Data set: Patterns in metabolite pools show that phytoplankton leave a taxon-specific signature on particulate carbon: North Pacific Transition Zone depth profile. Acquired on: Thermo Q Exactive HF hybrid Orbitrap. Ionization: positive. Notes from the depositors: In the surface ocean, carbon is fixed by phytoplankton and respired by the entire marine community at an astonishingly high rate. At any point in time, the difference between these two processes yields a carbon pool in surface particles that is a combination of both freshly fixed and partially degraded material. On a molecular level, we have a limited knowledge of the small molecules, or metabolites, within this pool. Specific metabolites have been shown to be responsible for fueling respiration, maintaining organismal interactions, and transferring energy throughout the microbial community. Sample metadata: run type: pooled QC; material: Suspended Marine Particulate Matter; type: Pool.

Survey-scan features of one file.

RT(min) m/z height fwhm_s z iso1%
3.60 252.109 4.3e5 20 1 10
3.69 170.100 3.3e5 12 - -
3.70 171.084 9.0e6 8 1 7
3.70 153.074 5.4e6 8 1 8
3.73 150.113 9.5e5 10 1 8
3.73 154.080 3.7e5 6 - -
3.75 172.091 4.6e5 6 1 8
3.78 111.092 6.6e5 26 1 7
3.83 193.120 4.1e5 13 1 20
3.84 121.040 6.2e5 28 - -
3.84 139.050 5.2e5 29 1 8
3.89 61.040 6.8e5 157 - -
3.90 265.004 4.7e5 296 - -
4.09 88.076 6.5e5 100 1 6
4.33 383.153 2.5e5 25 1 16
4.35 124.040 9.6e5 38 1 7
4.39 84.081 1.2e6 625 - -
4.53 268.104 2.7e6 20 1 10
4.53 273.089 8.3e5 20 1 11
4.53 479.192 5.1e5 22 1 20
4.53 114.092 4.5e5 168 - -
4.53 383.218 3.9e5 433 - -
4.53 129.102 3.3e5 21 - -
4.53 270.134 3.1e5 41 - -
4.62 214.065 1.5e6 48 - -
4.64 154.053 2.9e5 17 - -
4.79 136.062 6.6e6 16 1 6
4.79 250.988 3.9e6 296 - -
4.79 268.014 4.6e5 257 - -
4.85 312.041 7.7e5 235 - -
5.06 114.067 2.9e5 17 - -
5.08 277.890 2.4e5 13 - -
5.09 279.890 2.9e5 12 - -
5.09 130.967 2.5e5 32 - -
5.12 219.899 3.6e5 20 - -
5.14 144.982 2.3e7 43 1 4
5.14 233.915 1.7e7 18 1 5
5.14 324.846 5.1e6 12 1 6
5.14 322.848 3.7e6 12 1 6
5.14 237.911 3.3e6 19 1 5
